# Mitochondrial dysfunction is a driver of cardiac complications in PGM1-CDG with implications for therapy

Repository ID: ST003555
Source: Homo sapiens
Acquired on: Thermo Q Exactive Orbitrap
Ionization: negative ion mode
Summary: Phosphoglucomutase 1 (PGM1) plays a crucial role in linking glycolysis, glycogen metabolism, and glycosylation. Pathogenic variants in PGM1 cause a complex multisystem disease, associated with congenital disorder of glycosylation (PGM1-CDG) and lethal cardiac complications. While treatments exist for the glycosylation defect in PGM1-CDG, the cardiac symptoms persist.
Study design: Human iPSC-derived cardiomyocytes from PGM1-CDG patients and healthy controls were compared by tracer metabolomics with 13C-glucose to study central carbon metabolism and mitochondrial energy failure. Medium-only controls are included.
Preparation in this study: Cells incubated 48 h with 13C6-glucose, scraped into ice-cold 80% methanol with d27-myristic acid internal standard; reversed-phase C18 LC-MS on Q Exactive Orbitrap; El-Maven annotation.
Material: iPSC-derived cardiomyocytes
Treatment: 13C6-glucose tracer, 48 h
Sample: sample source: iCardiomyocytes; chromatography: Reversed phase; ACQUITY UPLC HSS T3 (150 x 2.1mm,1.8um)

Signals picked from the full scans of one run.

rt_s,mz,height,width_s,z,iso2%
1828,158.119,1.3e7,17,1,-
1828,227.213,7.0e6,14,1,-
1828,139.076,1.4e6,16,-,-
1828,401.302,1.4e6,55,1,-
1828,391.274,1.2e6,24,1,-
1828,304.228,1.1e6,16,1,-
1829,403.273,9.5e5,12,1,29
1830,496.412,2.7e6,14,1,-
1830,413.374,4.6e6,12,-,-
1830,486.391,6.9e5,32,-,-
1831,248.202,2.3e6,11,1,-
1831,512.407,4.9e5,14,-,-
1832,414.378,1.2e6,13,-,-
1832,272.223,1.1e6,10,1,-
1832,240.233,7.8e5,12,-,-
1833,251.201,2.9e6,12,1,-
1833,463.317,1.8e6,13,-,-
1833,335.270,1.1e6,10,1,-
1833,403.296,1.0e6,12,1,-
1834,340.285,5.2e5,12,-,-
1834,425.338,7.9e5,33,-,-
1834,464.321,5.0e5,10,-,-
1835,501.354,9.1e5,14,1,-
1835,123.012,5.7e5,74,-,-
1835,332.270,1.0e6,47,-,-
1837,421.307,2.3e6,14,1,-
1837,353.280,1.7e6,10,-,-
1837,526.459,1.2e6,18,1,-
1837,409.343,8.1e5,30,1,-
1837,234.976,6.0e5,64,-,-
1838,486.428,5.1e5,15,1,-
1838,423.359,7.4e5,7,1,-
1839,483.380,2.1e6,15,-,-
1839,424.343,6.5e5,10,-,-
1839,438.359,1.7e7,10,1,4
1839,378.337,4.5e6,9,1,-
1840,115.921,1.6e7,2,-,-
1840,172.098,3.2e6,14,-,-
1841,212.165,2.0e6,15,1,-
1841,338.269,9.7e5,8,-,-
1842,369.275,1.7e6,13,-,-
1842,602.330,6.0e5,7,1,-
1842,426.370,5.4e5,38,-,-
1842,599.320,8.3e5,9,-,-
1842,499.339,7.3e5,7,-,-
1843,251.352,4.5e6,2,-,-
1845,401.338,1.1e6,9,-,-
1845,152.035,9.0e5,123,-,-
1845,484.384,7.4e5,13,-,-
1845,429.397,6.8e5,10,-,-
1845,85.029,5.0e5,17,-,-
1845,130.944,1.4e7,20,-,-
1845,251.352,1.0e7,2,-,-
1845,403.317,7.1e5,42,-,-
1845,133.924,5.5e5,9,-,-
1845,554.454,4.8e5,11,-,-
1846,255.381,1.2e6,3,-,-
1846,112.002,9.5e5,366,-,-
1846,414.314,9.2e5,14,-,-
1846,489.277,2.2e6,10,1,-
1846,530.370,8.6e5,14,-,-
1846,612.690,5.9e5,8,-,-
1846,564.475,5.7e5,11,-,-
1846,694.694,5.3e5,11,-,-
1847,586.646,1.4e7,15,1,-
1847,633.716,5.0e6,8,1,12
1847,255.556,1.3e6,6,-,-
1847,414.500,1.3e6,13,-,-
1847,301.379,8.4e5,13,-,-
1847,578.532,8.3e5,11,-,-
1847,468.380,6.0e5,9,-,-
1847,593.648,4.9e5,7,-,-
1847,336.373,4.6e6,18,-,-
1847,531.731,2.3e6,14,-,-
1847,364.373,2.1e6,14,-,-
1847,678.736,1.6e6,7,1,-
1847,632.709,1.4e6,7,-,-
1847,254.923,1.1e6,8,-,-
1847,664.721,8.7e5,13,1,-
1847,778.706,8.5e5,4,-,-
1847,609.669,8.1e5,6,-,-
1847,725.725,7.5e5,7,1,-
1847,483.538,7.4e5,6,-,-
1847,682.767,6.9e5,7,-,-
1847,239.059,6.7e5,9,-,-
1847,286.238,5.7e5,18,-,-
1847,521.591,5.6e5,10,-,-
1848,600.661,4.5e6,15,1,-
1848,255.367,2.7e6,8,-,-
1848,610.675,2.2e6,11,1,-
1848,700.731,1.7e6,13,-,-
1848,335.367,1.4e6,17,-,-
1848,773.678,8.8e5,6,-,-
1848,663.737,6.5e5,5,-,-
1848,608.659,5.8e5,4,-,-
1848,873.747,5.1e5,5,-,-
1848,699.724,5.0e5,15,-,-
1849,313.385,8.8e6,12,-,-
1849,506.731,8.6e6,9,-,-
1849,300.376,5.9e6,12,-,-
